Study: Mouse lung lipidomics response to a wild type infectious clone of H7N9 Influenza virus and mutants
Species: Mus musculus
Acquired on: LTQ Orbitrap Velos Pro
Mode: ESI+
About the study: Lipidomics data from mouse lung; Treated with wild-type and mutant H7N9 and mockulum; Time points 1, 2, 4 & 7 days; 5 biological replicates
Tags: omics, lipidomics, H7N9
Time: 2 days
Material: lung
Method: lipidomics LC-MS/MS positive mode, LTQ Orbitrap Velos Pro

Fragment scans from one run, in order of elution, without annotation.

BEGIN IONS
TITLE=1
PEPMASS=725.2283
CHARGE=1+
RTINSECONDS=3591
361.2863 7
362.3649 5
364.2718 26
365.2499 15
579.5913 10
600.6445 16
601.5874 100
624.4960 5
627.5538 11
666.5374 13
680.6047 8
681.5582 24
682.5199 15
706.6786 4
707.5898 9
END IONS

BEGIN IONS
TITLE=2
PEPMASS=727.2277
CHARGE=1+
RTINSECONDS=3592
163.9617 13
313.2851 4
363.2386 4
364.4413 54
365.3298 30
414.3855 5
433.3636 8
563.6051 8
579.4248 5
580.6354 9
585.6371 8
586.5958 21
601.6042 9
602.5763 54
603.5673 35
604.6926 4
611.6374 4
628.5959 8
629.5974 30
634.9995 5
667.5347 23
668.6127 17
682.5400 7
683.5270 100
684.5662 70
685.2311 10
708.7899 10
709.6696 18
END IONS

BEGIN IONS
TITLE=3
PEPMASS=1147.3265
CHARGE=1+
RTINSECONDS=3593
267.0136 4
281.0325 6
341.9975 6
355.0633 31
356.1164 14
357.2075 5
371.2343 7
429.1597 17
430.0878 16
431.1638 19
445.1583 5
445.9870 5
447.0450 4
503.2033 9
504.1833 7
505.3008 12
743.3992 5
890.5380 3
891.2240 6
1088.8297 4
1097.5481 5
1111.1252 6
1112.6207 16
1113.3159 100
1113.9944 3
1129.8300 5
END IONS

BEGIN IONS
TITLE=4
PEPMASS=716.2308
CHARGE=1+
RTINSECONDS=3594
184.0785 38
309.2216 8
311.1601 12
327.0900 6
339.3381 30
353.3097 12
357.1534 8
364.2867 34
371.1723 7
378.2187 100
392.3138 6
404.2375 7
431.1202 7
432.2156 6
433.1447 25
575.5111 49
596.2335 6
603.6405 7
609.3304 14
651.4263 6
653.2323 14
656.4645 5
657.5383 7
670.3047 7
671.1226 6
681.6827 9
698.0848 33
698.9889 38
END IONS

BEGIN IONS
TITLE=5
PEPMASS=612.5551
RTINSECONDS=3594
149.0450 38
151.0419 6
167.0549 6
221.0844 38
222.0847 14
223.0802 16
239.0949 19
241.0930 5
267.0001 7
268.9955 7
281.0518 21
282.0517 9
283.0486 14
283.2628 5
284.2701 6
285.0094 44
286.0098 17
287.0073 39
299.0623 26
300.0628 12
301.0587 18
355.0702 58
356.0711 40
357.0681 100
401.9842 7
402.9823 20
417.0348 12
420.9940 9
END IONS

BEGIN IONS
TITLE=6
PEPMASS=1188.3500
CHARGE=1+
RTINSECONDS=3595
355.0106 24
460.1041 21
516.9597 20
577.0679 20
583.2384 28
605.7036 33
776.1627 24
807.7560 25
810.5187 37
833.7445 28
835.6187 26
851.5129 38
885.8221 25
888.5254 22
920.2197 39
936.7393 26
1012.7479 21
1024.3525 40
1046.8192 43
1047.7375 34
1061.2340 44
1094.9841 22
1103.8215 21
1128.7655 59
1129.8435 51
1153.9962 20
1171.0830 28
1171.8472 100
END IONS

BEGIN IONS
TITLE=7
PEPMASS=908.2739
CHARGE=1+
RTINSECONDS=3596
104.1069 5
149.0450 16
184.0728 9
221.0830 4
223.0630 12
225.0432 13
266.9982 8
281.0513 25
285.0096 43
299.0618 29
303.9854 6
305.9804 21
341.0173 26
355.0697 100
359.0287 40
371.1010 3
415.0327 4
429.0855 9
END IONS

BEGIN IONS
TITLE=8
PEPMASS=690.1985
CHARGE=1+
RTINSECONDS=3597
149.0446 40
151.0414 34
221.0842 26
222.0852 16
223.0806 39
224.0813 16
225.0430 23
226.0424 16
227.0391 31
241.0920 16
287.0064 23
301.0585 17
343.0151 46
344.0158 47
345.0127 64
346.0146 20
357.0672 46
358.0681 38
359.0647 56
360.0349 22
361.0263 79
362.0261 63
363.0237 100
364.0245 26
365.0205 21
432.0888 14
433.0840 43
434.0835 14
END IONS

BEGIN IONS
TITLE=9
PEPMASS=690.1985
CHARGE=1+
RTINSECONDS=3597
342.9969 8
343.9838 9
345.0031 12
346.0080 4
356.0286 3
357.0553 12
358.0437 11
359.0701 16
360.0682 6
361.0375 3
430.0885 6
431.1051 39
432.0876 45
433.0890 100
434.0506 47
435.0626 45
449.1975 3
672.4550 4
END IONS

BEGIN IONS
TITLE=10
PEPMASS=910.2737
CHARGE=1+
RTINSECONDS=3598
104.1070 33
129.0233 5
149.0448 18
167.0556 5
175.0686 5
184.0740 6
225.0419 11
266.9970 10
268.9797 5
270.9802 5
281.0511 20
282.0508 7
283.0181 23
285.0099 38
286.0119 14
287.0058 11
299.0622 20
300.0635 6
301.0560 7
305.9805 100
341.0173 12
355.0699 24
356.0695 8
357.0656 9
359.0284 17
360.0275 8
361.0239 11
409.3592 4
END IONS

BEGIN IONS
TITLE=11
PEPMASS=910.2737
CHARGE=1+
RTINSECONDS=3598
266.9756 40
268.9641 14
281.0805 27
283.0404 22
305.9804 47
340.9977 47
342.0966 27
343.0988 31
355.0500 97
356.1219 49
357.0258 69
371.0680 100
372.0562 50
373.0849 67
429.1430 65
430.0866 47
431.1182 64
445.1248 77
446.0763 44
447.2047 76
505.1643 25
519.1635 16
520.1046 18
521.2207 29
649.7031 37
850.5813 14
851.6315 17
892.6752 19
END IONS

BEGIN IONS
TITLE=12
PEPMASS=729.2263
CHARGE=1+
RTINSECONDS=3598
337.2719 9
338.2776 21
339.3307 28
340.3322 20
355.1169 26
356.0758 32
364.3116 71
365.2629 67
366.2276 20
371.1461 48
372.2000 23
390.2956 100
391.2918 90
392.3192 78
393.3155 84
429.1720 8
430.1455 19
435.3647 6
546.5146 9
588.7228 7
641.6552 6
652.2173 10
669.5538 59
670.5288 56
685.6611 21
686.6934 6
710.7505 25
711.6471 99
END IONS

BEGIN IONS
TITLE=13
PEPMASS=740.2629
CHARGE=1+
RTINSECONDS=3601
599.5117 35
680.6642 3
681.5024 100
695.4056 7
697.4791 9
722.6951 3
END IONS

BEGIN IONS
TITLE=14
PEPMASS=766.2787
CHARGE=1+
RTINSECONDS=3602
184.0732 100
185.0769 22
186.0777 19
264.2686 17
END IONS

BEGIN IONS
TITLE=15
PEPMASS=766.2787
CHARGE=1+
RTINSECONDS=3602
184.0374 100
184.9954 29
186.0290 22
187.1323 5
264.3037 23
361.3560 3
378.3112 13
389.2996 7
406.2830 19
586.5972 42
588.7062 8
604.7285 13
625.5435 26
707.5981 25
722.9088 3
723.5171 8
748.6293 9
END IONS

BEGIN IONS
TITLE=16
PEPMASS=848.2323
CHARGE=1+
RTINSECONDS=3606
184.0189 8
207.0037 8
237.0418 100
281.1350 5
311.0899 15
341.0631 4
355.1406 13
371.1513 13
385.1349 6
429.0447 5
445.1004 9
459.1578 8
519.2044 7
533.1746 3
706.7081 8
707.7264 20
788.6747 3
789.5857 8
804.5449 9
805.6868 4
END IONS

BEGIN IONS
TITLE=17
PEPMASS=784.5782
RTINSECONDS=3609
601.5624 14
642.6422 3
643.6004 21
724.7644 10
725.5400 100
766.6960 6
END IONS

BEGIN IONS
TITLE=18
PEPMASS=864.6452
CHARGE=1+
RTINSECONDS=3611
183.9787 100
578.3633 3
679.5333 11
782.6218 6
806.6770 4
846.6279 6
END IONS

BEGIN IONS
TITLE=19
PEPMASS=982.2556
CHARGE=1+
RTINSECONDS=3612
223.0063 3
250.9102 8
265.0454 5
266.9743 30
281.0521 55
285.0366 4
297.1357 6
298.9359 4
325.0001 7
327.0484 4
341.0812 46
355.0303 100
355.9261 4
371.0920 99
415.1116 10
429.0413 61
433.3203 6
445.0970 90
503.0327 19
519.1923 36
519.9684 6
521.0754 5
799.9083 3
END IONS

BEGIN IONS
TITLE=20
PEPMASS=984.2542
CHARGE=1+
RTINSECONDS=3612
248.9940 11
266.0955 10
267.0503 32
268.1842 29
281.0554 80
282.0566 41
283.0861 23
297.1767 14
341.0176 46
342.0169 23
343.0762 22
355.1069 82
356.1086 50
357.1416 58
371.1100 100
372.0975 43
373.1521 73
415.1330 14
429.1656 41
431.1937 54
445.2119 76
446.1706 49
447.1454 53
505.2791 15
519.1411 15
520.1129 19
521.2590 40
579.2990 11
END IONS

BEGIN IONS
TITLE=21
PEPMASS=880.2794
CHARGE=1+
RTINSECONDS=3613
163.0604 5
223.0633 3
237.0791 100
238.0795 26
239.0756 22
311.0982 6
END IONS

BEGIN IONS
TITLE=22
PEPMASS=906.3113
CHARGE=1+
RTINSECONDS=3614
237.0180 10
267.1513 4
280.9262 5
341.0252 9
355.1353 18
429.0628 35
503.2739 4
504.3723 8
505.3947 4
506.4459 5
507.4449 3
607.1217 7
689.7413 3
810.6266 3
821.7548 6
824.7791 7
827.7426 3
829.1953 100
842.9315 3
845.6320 9
846.7133 10
847.7039 6
860.9558 4
861.5753 4
887.7620 6
888.7238 10
889.6023 5
END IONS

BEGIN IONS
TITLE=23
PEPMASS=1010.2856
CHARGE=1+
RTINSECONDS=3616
265.2965 11
266.9396 38
281.0468 78
325.0114 26
340.9885 77
355.0117 100
371.0772 88
402.3297 8
429.1570 54
433.1785 21
434.2717 29
445.1122 52
447.1228 8
502.8748 27
519.2480 10
598.5616 10
638.0186 14
667.2552 8
689.6386 13
728.5361 44
729.5464 18
746.6017 8
768.6606 8
928.6217 9
933.6226 7
965.0337 7
972.7797 9
992.4703 26
END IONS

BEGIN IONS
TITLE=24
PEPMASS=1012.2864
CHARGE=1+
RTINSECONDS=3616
249.0286 16
264.9966 12
266.8973 42
281.1139 50
282.0627 27
340.9850 62
342.1644 39
355.0833 95
356.2364 39
357.0346 16
371.1552 35
373.1082 28
429.1351 100
430.1259 44
445.2948 41
446.1789 35
450.3593 13
521.1195 19
523.4602 15
591.2339 20
647.5692 15
932.1469 13
937.8135 15
951.3325 18
957.9943 16
963.2434 29
977.4138 15
993.9423 55
END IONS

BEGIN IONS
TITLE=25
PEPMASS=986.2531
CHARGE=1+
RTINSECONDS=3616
252.9429 14
281.1166 20
282.0612 28
283.0421 40
300.0099 13
341.0449 14
343.1127 19
345.2591 14
355.1158 30
356.1361 41
357.0290 39
358.0687 18
371.1499 69
372.2126 25
373.1183 100
374.0565 18
375.1111 25
429.1987 31
430.4701 20
431.2550 26
432.1559 24
445.1980 36
446.1837 36
447.2059 34
448.3358 17
520.1896 16
521.0045 14
968.0958 18
END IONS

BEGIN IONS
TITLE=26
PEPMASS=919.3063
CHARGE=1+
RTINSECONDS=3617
358.2349 17
523.4249 19
575.5781 28
604.2861 18
622.5273 21
638.2179 80
712.3156 24
734.7102 60
756.5668 24
762.0632 17
775.6210 47
785.7235 18
791.6626 23
793.7228 36
804.9551 19
831.0482 18
834.6041 100
842.3420 24
855.4885 43
856.7288 40
859.9805 19
860.8010 65
863.6644 25
876.7584 20
884.9902 30
887.7295 18
900.8257 46
901.8048 19
END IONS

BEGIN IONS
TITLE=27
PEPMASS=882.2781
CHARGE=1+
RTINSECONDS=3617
163.0606 5
237.0793 100
238.0799 43
239.0759 57
240.0772 10
241.0715 3
311.0988 5
312.0980 4
313.0955 4
END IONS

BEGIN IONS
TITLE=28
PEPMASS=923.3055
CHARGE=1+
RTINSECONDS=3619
237.0208 5
266.9849 17
386.1702 6
389.2568 32
546.5545 18
552.3569 6
563.4321 14
578.4429 18
585.6161 18
628.6619 10
647.2745 22
730.2218 17
742.8660 17
761.7388 12
779.4629 31
781.7871 46
791.6326 17
832.3955 12
841.6237 18
846.4121 11
863.9835 25
887.9493 15
904.8279 24
905.7333 100
END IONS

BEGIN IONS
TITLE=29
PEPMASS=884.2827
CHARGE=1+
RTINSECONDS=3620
98.1375 7
104.1071 4
163.0604 6
165.0566 3
184.0735 4
223.0644 3
237.0791 94
238.0796 60
239.0759 100
240.0770 31
241.0718 18
242.0750 3
305.9806 42
313.0952 7
314.0961 4
797.5077 5
END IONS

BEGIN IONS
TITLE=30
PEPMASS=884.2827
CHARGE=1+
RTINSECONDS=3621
237.0358 5
238.0061 4
239.0273 6
834.1459 11
835.2395 100
END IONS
